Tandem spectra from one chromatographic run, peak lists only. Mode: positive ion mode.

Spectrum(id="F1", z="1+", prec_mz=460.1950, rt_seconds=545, ions=[(55.9853, 4), (79.9024, 6), (79.9102, 8), (79.9155, 13), (79.9195, 8), (278.0134, 7), (337.1171, 12), (355.1285, 8), (373.1367, 72), (373.1754, 5), (381.7809, 6), (391.1471, 100), (396.1551, 14), (409.1587, 13), (414.1652, 23)])

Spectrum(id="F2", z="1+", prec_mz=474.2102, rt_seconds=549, ions=[(82.0612, 5), (96.8730, 6), (209.2682, 6), (214.9935, 6), (216.9018, 7), (254.0812, 7), (265.8195, 6), (291.0242, 8), (351.1352, 18), (369.1428, 10), (387.1517, 56), (405.1622, 100), (405.2054, 8), (410.1711, 12), (423.1770, 19), (428.1797, 39)])

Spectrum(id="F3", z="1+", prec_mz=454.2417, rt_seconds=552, ions=[(56.9654, 100), (119.0821, 3), (148.0680, 3), (301.2067, 8), (303.2216, 6), (331.1644, 9), (349.1742, 10), (367.1841, 69), (367.2292, 5), (372.1904, 5), (385.1943, 54), (390.2001, 19), (403.2066, 5), (408.2114, 15), (421.8846, 4)])

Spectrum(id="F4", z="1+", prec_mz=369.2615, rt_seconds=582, ions=[(90.0821, 6), (124.8544, 6), (256.9193, 6), (321.8513, 6), (369.2628, 100)])

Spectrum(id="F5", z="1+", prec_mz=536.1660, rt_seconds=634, ions=[(73.0476, 6), (86.9842, 3), (91.0577, 41), (113.8719, 3), (114.0742, 6), (149.0458, 9), (161.8055, 3), (167.0558, 47), (225.0451, 7), (239.0965, 8), (281.0520, 14), (283.0329, 13), (299.0627, 100), (344.9791, 12), (359.0295, 8), (415.0404, 11), (518.5802, 4)])

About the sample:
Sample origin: Cyanobacteria
Mass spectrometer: Q Exactive
Sample: method: Q Exactive positive, data-dependent top 20
Title: Cyanobacteria 2286 metabolomics on Q Exactive
